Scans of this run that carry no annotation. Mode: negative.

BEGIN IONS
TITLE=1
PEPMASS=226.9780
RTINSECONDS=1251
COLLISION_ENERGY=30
68.9946 17
112.9845 100
158.9776 5
END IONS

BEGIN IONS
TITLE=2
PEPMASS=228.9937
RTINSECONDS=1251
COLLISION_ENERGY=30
62.0186 5
68.9946 10
82.0971 5
84.9893 7
112.9844 100
182.9877 37
194.2460 6
196.9160 9
210.7883 23
210.8009 36
END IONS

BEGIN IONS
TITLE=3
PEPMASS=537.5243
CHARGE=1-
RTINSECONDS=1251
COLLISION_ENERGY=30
59.0127 80
302.8308 87
309.0246 79
311.8316 83
383.1116 88
448.2817 84
467.7997 92
481.6802 81
529.1645 100
END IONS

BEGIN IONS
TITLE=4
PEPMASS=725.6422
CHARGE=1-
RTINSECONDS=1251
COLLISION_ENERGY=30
138.9101 49
185.9718 55
302.8353 100
518.4457 52
607.5594 58
607.9526 50
639.8284 50
708.7274 49
END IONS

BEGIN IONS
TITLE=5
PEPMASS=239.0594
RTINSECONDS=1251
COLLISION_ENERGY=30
171.2155 8
195.1389 23
206.9420 9
210.8294 13
210.8396 75
210.8504 14
210.8556 13
223.0281 100
END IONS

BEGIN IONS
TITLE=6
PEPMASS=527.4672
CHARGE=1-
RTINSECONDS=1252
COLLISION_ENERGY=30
62.0863 33
149.0141 36
150.9269 36
302.8251 49
346.8297 37
527.4677 100
END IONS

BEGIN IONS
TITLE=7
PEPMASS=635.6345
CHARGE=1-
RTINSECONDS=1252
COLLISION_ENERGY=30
113.8827 44
272.2927 34
302.8328 100
336.6782 37
455.3863 35
624.2120 39
635.6360 50
END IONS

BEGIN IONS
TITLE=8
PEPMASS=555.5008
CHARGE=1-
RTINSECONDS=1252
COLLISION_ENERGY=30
77.9006 44
113.0422 45
121.1021 51
161.8410 47
296.8241 49
302.8336 78
395.2206 49
464.3272 50
555.4948 100
END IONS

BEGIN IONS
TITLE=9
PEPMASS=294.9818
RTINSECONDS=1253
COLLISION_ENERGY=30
60.0731 23
78.9948 20
81.0419 23
104.1092 20
107.9233 21
110.9476 24
133.9046 22
225.9435 23
230.9857 100
250.0368 22
END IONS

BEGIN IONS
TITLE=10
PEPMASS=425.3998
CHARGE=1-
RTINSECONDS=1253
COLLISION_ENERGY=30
54.9721 88
117.9595 96
124.1622 95
205.9656 100
300.1419 85
END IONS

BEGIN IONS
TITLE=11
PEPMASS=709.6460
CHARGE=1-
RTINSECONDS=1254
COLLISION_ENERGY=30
114.9216 41
183.9916 48
206.1339 44
302.8231 100
334.6599 48
END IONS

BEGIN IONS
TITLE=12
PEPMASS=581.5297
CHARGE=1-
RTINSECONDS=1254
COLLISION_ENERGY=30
51.0542 39
52.9296 49
62.0304 72
126.9711 42
182.2196 41
302.8195 100
302.8383 75
380.0935 48
392.3117 48
510.0349 56
END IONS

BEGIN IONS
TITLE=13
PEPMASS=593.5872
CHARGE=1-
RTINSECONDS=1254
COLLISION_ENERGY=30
96.0308 59
155.0693 79
169.1181 69
241.2699 85
261.8974 71
302.8257 100
317.2312 70
471.7379 75
END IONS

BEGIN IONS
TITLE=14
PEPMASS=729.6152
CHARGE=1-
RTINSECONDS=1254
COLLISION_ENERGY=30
71.9466 94
74.0353 79
166.8762 74
178.9876 100
193.1040 74
200.9347 90
264.2054 87
289.3180 84
302.8355 99
322.2879 77
385.4564 94
432.0679 89
569.8619 91
578.6034 92
END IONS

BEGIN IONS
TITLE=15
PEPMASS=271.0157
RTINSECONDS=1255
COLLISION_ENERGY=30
59.9846 4
62.0503 8
68.9947 14
73.0024 4
93.9316 4
96.0548 5
112.9845 100
140.0348 4
176.0646 4
240.1480 4
END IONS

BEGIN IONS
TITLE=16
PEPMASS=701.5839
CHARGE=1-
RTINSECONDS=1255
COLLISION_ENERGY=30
78.9523 16
88.0009 16
111.9889 18
165.2155 15
280.7444 17
302.8319 100
388.0616 22
END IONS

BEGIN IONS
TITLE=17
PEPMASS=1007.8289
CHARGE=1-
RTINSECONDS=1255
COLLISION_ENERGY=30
115.9182 55
133.1749 48
141.0512 51
186.7781 64
205.7726 53
206.8604 54
233.7522 54
302.8311 100
345.8467 55
362.1050 56
588.2335 64
665.6138 64
912.3893 64
940.7368 62
END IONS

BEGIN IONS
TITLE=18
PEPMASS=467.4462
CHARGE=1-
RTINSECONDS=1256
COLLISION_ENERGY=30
51.9987 31
85.9565 28
99.0975 31
165.0548 30
211.1462 36
211.1750 69
285.9171 33
467.4460 100
END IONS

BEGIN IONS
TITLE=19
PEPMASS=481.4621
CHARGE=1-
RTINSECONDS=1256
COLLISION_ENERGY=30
97.9225 22
116.0712 21
211.0644 46
211.0806 100
302.8363 22
481.4619 46
END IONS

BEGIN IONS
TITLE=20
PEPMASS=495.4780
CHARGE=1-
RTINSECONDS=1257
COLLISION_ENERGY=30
59.0128 50
99.9745 35
116.1449 34
141.8557 35
191.7739 44
210.9761 35
210.9839 52
211.0031 79
228.1931 39
293.8774 46
302.8237 100
302.8416 87
460.9409 40
495.4784 54
END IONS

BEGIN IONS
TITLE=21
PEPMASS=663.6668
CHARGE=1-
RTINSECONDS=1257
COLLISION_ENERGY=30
56.0504 75
64.0900 77
108.0787 73
166.9158 81
294.6803 76
302.8267 100
322.3234 77
461.3866 71
END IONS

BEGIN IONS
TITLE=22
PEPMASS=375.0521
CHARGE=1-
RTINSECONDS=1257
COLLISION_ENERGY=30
54.9069 80
190.9952 83
253.2898 91
279.1461 100
298.9120 90
302.8212 86
335.2111 92
END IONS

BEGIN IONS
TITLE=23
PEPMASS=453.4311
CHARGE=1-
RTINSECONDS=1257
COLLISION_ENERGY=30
59.0126 48
84.0443 37
89.0629 35
118.1418 36
177.9888 43
211.2444 36
211.2683 71
276.7265 40
284.2138 39
302.8307 52
453.4300 100
END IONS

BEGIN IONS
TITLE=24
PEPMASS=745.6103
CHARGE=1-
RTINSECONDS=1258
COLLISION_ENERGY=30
68.0286 24
97.0450 30
134.9884 25
144.1069 26
257.2627 31
302.8284 100
320.9161 30
337.2957 29
377.4514 45
543.4070 33
547.4906 32
552.3441 31
END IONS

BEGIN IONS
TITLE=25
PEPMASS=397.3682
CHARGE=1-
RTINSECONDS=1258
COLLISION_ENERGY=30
76.9710 51
79.0639 53
220.0884 52
302.8276 100
324.6715 55
397.3692 55
END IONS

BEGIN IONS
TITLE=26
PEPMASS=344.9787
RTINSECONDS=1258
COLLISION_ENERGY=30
55.4527 18
56.9431 16
93.8602 15
113.3446 20
157.6552 21
212.2907 19
212.3126 32
214.6345 31
214.6445 35
280.9828 100
END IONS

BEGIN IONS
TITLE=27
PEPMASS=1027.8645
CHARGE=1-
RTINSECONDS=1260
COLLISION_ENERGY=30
132.1690 63
293.7837 73
302.8359 100
340.7414 76
424.2655 74
526.8556 73
651.4792 72
705.0120 86
774.3818 85
798.7366 89
END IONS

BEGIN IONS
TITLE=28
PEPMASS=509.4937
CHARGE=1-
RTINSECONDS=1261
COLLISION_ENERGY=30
59.0128 44
62.0331 40
164.1348 40
302.8283 100
341.8454 37
417.1957 42
END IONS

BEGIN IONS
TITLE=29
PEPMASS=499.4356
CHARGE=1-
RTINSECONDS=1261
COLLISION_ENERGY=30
143.9727 15
162.0402 14
210.8499 26
210.8567 100
210.8694 70
210.8802 18
256.1935 15
278.7532 14
302.8301 53
340.2598 17
352.9758 16
371.2193 18
499.4304 21
END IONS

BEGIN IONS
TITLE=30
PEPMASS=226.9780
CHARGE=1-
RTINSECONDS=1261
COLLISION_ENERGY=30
68.9946 17
112.9845 100
210.7937 12
210.8064 4
END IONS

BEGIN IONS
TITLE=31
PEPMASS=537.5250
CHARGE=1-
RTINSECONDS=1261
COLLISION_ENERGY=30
50.0745 55
119.1224 46
122.0771 43
167.9131 45
288.0390 50
302.8206 87
302.8410 100
305.1248 51
442.9133 49
END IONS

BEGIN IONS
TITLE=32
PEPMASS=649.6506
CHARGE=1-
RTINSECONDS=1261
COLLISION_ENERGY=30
68.9215 74
95.0251 79
116.9937 74
148.1289 65
302.8279 100
476.8521 69
542.8799 77
578.2068 81
END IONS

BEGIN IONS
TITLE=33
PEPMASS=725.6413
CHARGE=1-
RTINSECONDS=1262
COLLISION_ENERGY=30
56.9124 22
214.1935 100
215.0045 22
284.1061 21
302.8340 34
327.8696 23
437.2676 28
447.7874 24
690.0694 28
END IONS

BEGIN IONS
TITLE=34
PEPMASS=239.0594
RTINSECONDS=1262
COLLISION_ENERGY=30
102.9557 11
117.9538 8
151.1118 10
155.0288 9
157.8684 8
164.8949 10
178.0147 8
195.1387 22
223.0279 100
END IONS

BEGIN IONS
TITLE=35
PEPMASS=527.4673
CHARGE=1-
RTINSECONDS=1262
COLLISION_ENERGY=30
58.0589 29
210.8320 67
213.9231 45
213.9339 100
239.8843 28
302.8367 34
413.7905 27
469.4775 32
527.4647 89
END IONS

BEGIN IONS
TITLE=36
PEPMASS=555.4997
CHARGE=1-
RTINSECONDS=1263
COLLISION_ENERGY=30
64.9749 40
93.0167 50
126.9428 38
142.8668 45
253.2525 40
302.8284 71
327.9498 40
368.0284 44
503.9794 40
521.0864 49
547.1166 45
555.5005 100
END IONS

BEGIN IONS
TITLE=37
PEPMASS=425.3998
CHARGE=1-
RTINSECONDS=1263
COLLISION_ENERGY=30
59.0128 31
213.0323 37
213.0424 100
220.7813 23
254.9567 22
291.3308 21
302.8294 41
315.8935 23
324.7562 22
351.1482 28
END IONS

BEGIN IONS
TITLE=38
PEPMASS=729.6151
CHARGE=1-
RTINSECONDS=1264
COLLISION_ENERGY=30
62.0543 45
62.9123 48
69.0013 47
145.0001 45
145.9162 41
154.1398 42
302.8210 100
302.8413 66
408.1424 58
END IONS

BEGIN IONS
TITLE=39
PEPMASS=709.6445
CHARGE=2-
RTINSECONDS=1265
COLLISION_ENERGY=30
102.2859 30
113.6319 34
125.7946 35
214.6328 100
214.6447 49
219.2285 32
246.0999 30
273.2745 29
302.8312 67
372.4268 35
469.1339 34
604.5645 32
1004.6359 37
1329.4692 42
END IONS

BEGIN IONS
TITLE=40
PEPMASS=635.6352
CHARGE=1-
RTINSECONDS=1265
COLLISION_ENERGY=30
78.0899 52
156.1436 49
275.7112 46
292.1867 52
302.8276 100
316.0061 57
452.3803 53
469.3814 56
512.8210 54
END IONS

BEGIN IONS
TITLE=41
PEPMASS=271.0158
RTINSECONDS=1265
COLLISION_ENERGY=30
58.9852 3
68.9947 8
112.9845 100
196.5812 3
213.4754 4
214.6362 8
214.6474 6
END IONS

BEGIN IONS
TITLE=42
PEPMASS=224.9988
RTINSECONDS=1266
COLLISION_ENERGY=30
62.0728 17
111.0052 100
181.0074 50
197.8067 20
207.9573 18
224.9981 84
END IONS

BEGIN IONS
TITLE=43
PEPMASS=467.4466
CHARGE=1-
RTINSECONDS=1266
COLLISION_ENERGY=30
81.8955 21
144.0763 24
230.0228 21
302.8153 39
302.8367 100
326.3651 24
424.2587 25
467.4468 58
END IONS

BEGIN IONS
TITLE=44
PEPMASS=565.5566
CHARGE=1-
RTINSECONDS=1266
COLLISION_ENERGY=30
62.0455 57
109.0517 47
158.9761 42
244.7584 40
255.9924 44
302.8201 100
302.8402 89
316.7453 41
351.3090 47
396.9151 50
399.9452 42
468.2769 47
509.1440 49
END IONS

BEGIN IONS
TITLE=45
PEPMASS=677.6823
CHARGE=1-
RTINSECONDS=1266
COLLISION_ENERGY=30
111.0651 77
192.9300 70
250.2006 70
252.0651 100
386.0337 64
478.8008 82
504.3193 72
END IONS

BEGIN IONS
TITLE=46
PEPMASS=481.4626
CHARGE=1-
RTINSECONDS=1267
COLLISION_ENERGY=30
55.0626 12
59.0126 22
61.0768 9
200.1405 9
210.9980 23
211.0086 100
302.8296 29
329.2364 10
367.7346 9
401.6588 9
481.4608 16
END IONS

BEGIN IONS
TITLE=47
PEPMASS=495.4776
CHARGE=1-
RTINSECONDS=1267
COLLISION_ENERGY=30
62.0503 52
176.1344 50
270.8939 35
275.8333 37
284.9663 41
302.8362 69
335.8722 42
377.6772 43
450.3544 46
495.4788 100
END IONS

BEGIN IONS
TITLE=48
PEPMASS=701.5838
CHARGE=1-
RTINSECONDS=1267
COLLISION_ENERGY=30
62.0077 10
64.0029 8
78.0285 9
211.0671 100
246.1169 10
247.2795 9
280.0952 9
302.8269 27
601.0542 12
END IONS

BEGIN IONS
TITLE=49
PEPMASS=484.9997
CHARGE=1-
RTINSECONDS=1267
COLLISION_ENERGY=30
67.0085 73
85.0530 63
99.0991 72
131.0998 68
154.1582 65
211.0703 75
230.9472 82
302.8250 97
328.0778 71
377.0368 100
476.9633 91
END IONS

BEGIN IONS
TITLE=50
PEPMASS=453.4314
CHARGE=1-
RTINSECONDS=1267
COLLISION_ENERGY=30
59.0127 100
62.0266 50
62.9036 48
105.0127 36
120.0556 37
211.2433 54
211.2626 67
293.2332 46
302.8194 81
302.8385 76
453.4326 69
END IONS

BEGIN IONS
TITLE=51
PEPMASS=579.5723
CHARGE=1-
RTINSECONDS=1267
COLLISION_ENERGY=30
138.8910 63
174.9804 71
221.1297 56
244.0297 67
276.9434 71
302.8314 79
368.6541 70
384.3413 73
384.7525 77
442.2605 71
443.2099 70
476.7174 82
579.5757 100
END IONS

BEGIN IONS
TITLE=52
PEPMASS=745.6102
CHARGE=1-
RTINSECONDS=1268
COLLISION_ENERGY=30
68.0762 21
191.2248 22
255.3194 21
302.8360 100
653.8727 25
703.1071 41
744.0577 27
END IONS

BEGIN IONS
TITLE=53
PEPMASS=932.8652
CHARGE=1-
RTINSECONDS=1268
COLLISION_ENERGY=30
111.0533 44
158.0635 44
177.0717 44
216.0214 49
278.9284 41
297.0544 44
302.8264 100
441.8702 44
447.5036 53
472.2906 43
631.1608 52
712.2885 53
917.5872 52
END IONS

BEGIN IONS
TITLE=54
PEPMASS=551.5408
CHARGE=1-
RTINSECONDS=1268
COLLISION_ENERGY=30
118.0882 69
224.9633 67
302.8320 87
508.3618 100
END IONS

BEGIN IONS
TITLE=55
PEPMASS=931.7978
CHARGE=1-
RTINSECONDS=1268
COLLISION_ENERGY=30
169.8264 46
244.8213 51
302.8210 100
378.0573 50
442.4300 47
462.6981 51
498.3785 46
627.5757 48
650.3208 44
655.5078 50
669.0010 41
700.7153 77
927.9246 44
END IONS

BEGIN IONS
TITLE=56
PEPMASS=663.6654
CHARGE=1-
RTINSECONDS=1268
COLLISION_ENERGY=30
51.7387 30
58.3644 35
77.0828 30
85.3361 30
91.4873 41
147.0048 29
163.5825 30
167.9531 30
214.6409 100
END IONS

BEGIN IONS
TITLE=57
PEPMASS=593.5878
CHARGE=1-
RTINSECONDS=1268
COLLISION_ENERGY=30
59.0127 100
68.9096 82
78.8929 76
111.8936 73
172.1574 78
181.1418 77
219.1252 86
307.8869 85
468.1530 84
END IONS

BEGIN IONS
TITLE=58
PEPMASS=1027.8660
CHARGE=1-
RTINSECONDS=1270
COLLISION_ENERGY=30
83.1099 44
99.0681 40
176.8775 48
210.7646 45
222.8990 42
256.2832 41
302.8328 100
476.7689 38
504.0421 55
626.7831 53
654.3489 58
695.8190 45
927.0314 51
997.4752 47
END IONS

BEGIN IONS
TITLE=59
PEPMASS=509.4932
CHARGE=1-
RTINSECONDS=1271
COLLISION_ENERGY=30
61.9849 22
87.8777 22
143.8957 21
210.9198 47
211.9579 65
211.9695 100
211.9864 24
302.8195 24
302.8377 40
331.7816 25
419.0094 22
423.7147 21
434.7955 22
475.3240 20
END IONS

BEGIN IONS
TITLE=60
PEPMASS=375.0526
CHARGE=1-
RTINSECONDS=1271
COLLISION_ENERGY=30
53.7259 35
60.6625 31
60.7516 34
63.6733 32
66.3749 34
69.3236 34
70.6343 36
115.6247 35
208.3287 38
210.7719 35
214.6395 100
214.6514 76
280.6144 35
329.0461 42
END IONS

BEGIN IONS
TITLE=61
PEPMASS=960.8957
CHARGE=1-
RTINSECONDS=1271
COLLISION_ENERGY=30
89.9397 57
197.2129 64
238.2210 58
302.8281 100
605.6921 67
842.2329 62
END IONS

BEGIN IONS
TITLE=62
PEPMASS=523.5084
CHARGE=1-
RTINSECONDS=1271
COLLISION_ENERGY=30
62.0904 25
62.0921 26
100.0012 25
163.0406 24
170.9138 23
210.8517 52
251.8288 23
294.3083 24
298.0243 23
302.8318 100
303.8700 24
338.6925 25
362.2351 24
523.5079 33
END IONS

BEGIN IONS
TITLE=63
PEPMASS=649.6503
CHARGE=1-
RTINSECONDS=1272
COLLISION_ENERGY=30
53.0344 44
54.0435 50
72.9372 47
126.9480 52
133.0931 46
141.0582 42
302.8283 100
437.4691 55
END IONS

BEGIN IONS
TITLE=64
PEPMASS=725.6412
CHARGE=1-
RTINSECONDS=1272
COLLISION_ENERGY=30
142.1682 32
214.1953 100
472.7765 29
477.9724 31
656.9594 31
END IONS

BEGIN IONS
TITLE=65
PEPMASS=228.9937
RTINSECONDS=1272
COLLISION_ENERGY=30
68.9946 12
89.9732 7
100.1288 6
111.0783 6
112.9844 100
182.9878 33
186.9643 8
196.9148 10
END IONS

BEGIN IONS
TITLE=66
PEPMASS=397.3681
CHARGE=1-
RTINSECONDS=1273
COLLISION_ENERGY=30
54.0057 30
59.0126 30
112.0742 26
215.0079 100
302.8302 37
392.9186 31
397.3698 45
END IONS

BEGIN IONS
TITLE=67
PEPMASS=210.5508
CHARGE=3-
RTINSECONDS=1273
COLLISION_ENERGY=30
61.1430 22
64.8296 19
78.7088 20
85.8495 20
102.9999 19
112.9845 100
115.8304 23
183.2225 21
214.6454 85
223.4673 20
281.1729 20
325.5307 20
338.1873 24
557.3173 22
END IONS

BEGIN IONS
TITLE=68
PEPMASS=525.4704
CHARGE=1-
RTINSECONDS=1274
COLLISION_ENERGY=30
122.9426 57
166.9573 55
205.0417 59
210.8636 59
302.8272 100
369.3012 55
370.0037 54
402.4724 57
432.1747 62
509.4389 69
END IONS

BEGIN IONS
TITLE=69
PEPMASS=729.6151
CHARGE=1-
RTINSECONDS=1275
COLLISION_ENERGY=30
59.0874 28
62.0325 27
62.0516 35
111.9719 26
172.0179 28
302.8260 100
312.6994 28
515.1957 36
609.0089 31
675.3141 30
END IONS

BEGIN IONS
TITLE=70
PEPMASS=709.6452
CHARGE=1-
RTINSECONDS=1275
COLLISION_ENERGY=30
184.7858 95
205.9720 94
279.1287 98
391.4684 100
END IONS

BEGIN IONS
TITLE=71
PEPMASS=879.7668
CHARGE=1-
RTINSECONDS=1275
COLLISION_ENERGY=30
88.1196 44
172.8637 50
173.9427 48
302.8304 100
309.3843 53
394.8710 48
400.9360 49
601.4875 46
602.9625 47
633.7927 53
652.9387 54
702.3547 49
END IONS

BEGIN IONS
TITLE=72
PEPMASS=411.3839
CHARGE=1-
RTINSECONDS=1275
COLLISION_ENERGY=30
69.8648 31
97.2915 27
101.7347 29
134.2800 30
139.7358 28
161.3127 30
178.3863 29
180.4440 28
190.5449 35
213.3883 27
214.6445 100
214.6602 37
302.8302 51
411.3836 66
END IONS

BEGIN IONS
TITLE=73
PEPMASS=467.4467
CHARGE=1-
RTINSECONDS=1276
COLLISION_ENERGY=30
55.9081 38
65.0134 39
120.1349 38
211.1331 39
211.1513 35
211.1581 60
211.1771 53
245.0745 44
248.0593 42
302.8387 42
397.9986 40
426.5204 35
455.8225 45
467.4457 100
END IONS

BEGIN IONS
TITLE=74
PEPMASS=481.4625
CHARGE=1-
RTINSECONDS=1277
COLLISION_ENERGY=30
59.0127 31
62.0455 34
71.9052 21
74.0535 23
95.8815 19
105.0473 19
179.0026 19
189.0411 22
302.8311 100
481.4627 78
END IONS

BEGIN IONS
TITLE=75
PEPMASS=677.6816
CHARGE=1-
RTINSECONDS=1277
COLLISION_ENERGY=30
56.0274 85
56.9717 99
106.0666 97
112.8966 79
127.1008 87
267.1021 100
277.0477 90
431.1159 95
439.5204 92
END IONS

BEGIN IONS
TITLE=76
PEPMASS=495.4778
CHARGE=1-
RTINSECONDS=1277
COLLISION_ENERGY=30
59.0707 32
62.0507 38
110.8888 26
125.8845 27
209.2599 25
273.0324 24
289.9669 25
299.1078 27
302.8315 100
442.1706 27
476.8818 26
495.4781 57
END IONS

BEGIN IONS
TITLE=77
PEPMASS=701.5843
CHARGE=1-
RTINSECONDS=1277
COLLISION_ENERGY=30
51.9249 75
54.9378 57
62.0235 82
67.9097 59
145.1425 57
197.9766 60
296.1222 56
298.0387 61
302.8390 100
END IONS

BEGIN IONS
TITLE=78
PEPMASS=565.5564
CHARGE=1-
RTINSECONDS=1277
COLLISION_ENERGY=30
189.0503 50
299.8681 59
302.8287 100
432.9480 51
441.7238 62
494.5361 75
END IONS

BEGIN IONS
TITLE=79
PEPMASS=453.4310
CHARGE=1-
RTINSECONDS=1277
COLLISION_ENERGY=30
59.0127 55
74.0167 36
100.0376 42
108.9704 39
200.9893 43
302.8241 100
330.7503 41
357.1913 42
422.1143 39
453.4312 90
END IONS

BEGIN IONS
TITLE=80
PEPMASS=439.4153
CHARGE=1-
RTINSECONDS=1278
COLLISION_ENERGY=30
61.9951 22
84.9661 23
87.9721 21
155.1671 31
195.0214 24
213.7976 24
251.7438 26
302.8296 100
360.9065 29
395.3906 31
439.4160 65
END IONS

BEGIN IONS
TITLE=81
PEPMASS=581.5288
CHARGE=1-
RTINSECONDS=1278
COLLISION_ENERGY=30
53.0378 68
95.9716 73
98.0828 67
102.9319 69
218.1697 68
302.8243 79
357.3890 81
377.6982 65
455.0005 76
468.6510 87
565.5016 100
END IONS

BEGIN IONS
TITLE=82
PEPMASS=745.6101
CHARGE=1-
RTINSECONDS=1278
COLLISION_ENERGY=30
62.0265 33
83.9108 35
89.0539 29
302.8258 100
312.7908 47
320.1129 32
416.2282 40
579.5964 37
606.5694 38
692.6298 41
END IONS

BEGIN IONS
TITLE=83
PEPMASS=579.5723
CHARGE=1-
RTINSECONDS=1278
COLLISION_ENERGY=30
55.9815 10
62.0114 8
183.0563 11
197.0661 10
211.0616 15
211.0712 100
302.8286 32
380.6916 9
450.9833 9
503.9186 11
END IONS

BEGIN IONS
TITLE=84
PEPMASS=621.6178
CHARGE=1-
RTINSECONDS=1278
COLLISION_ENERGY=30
53.9222 57
59.9994 63
68.0316 63
69.9698 56
114.8661 57
138.1301 60
302.8300 100
365.7360 60
428.0536 68
END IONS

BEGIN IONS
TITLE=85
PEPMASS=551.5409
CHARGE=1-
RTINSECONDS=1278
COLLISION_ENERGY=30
52.9051 72
65.0496 65
66.0551 63
68.0316 75
68.0752 70
100.0014 66
101.9104 75
112.0849 77
294.9568 73
302.8383 100
441.0489 69
526.7463 63
551.5410 95
END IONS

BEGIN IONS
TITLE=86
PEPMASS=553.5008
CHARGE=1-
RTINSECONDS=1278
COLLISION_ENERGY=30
91.0210 99
158.1560 58
196.7875 57
302.8332 100
388.0951 59
END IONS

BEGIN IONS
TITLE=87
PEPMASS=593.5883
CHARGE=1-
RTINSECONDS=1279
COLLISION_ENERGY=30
58.9916 73
81.0318 70
116.1129 82
225.8137 85
310.0593 83
411.9570 100
471.8389 81
END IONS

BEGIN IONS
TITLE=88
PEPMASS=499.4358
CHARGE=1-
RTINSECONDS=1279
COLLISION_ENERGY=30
61.0082 43
66.0920 43
132.9828 39
147.0681 42
163.8697 39
170.8553 35
196.1383 37
210.9799 44
373.7297 38
453.4668 44
499.4357 100
END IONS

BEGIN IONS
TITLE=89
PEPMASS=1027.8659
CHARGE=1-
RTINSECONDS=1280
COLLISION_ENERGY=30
121.9336 23
131.1277 21
258.2367 24
302.8305 100
349.4255 23
627.0493 28
629.8027 28
650.9083 22
955.0076 24
956.9448 27
END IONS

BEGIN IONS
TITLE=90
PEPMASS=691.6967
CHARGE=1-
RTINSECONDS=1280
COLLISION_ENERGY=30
68.0066 67
189.9366 68
557.7615 64
617.0537 76
691.6971 100
END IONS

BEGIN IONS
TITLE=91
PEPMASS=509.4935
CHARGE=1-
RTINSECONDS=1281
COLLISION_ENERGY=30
56.8892 19
59.0126 38
77.9171 18
84.9520 23
132.0093 18
174.9161 17
213.0662 39
213.0783 100
221.8570 22
269.8655 19
294.3025 19
302.8298 33
426.3411 19
509.4942 39
END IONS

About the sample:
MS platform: Thermo Q Exactive HF-X Orbitrap
This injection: method: data-dependent MS2, negative mode; run type: pooled QC; material: Hep3B Cells; chromatography: Reversed phase; Thermo Accucore C30 (150 x 2.1mm,2.6um)
Data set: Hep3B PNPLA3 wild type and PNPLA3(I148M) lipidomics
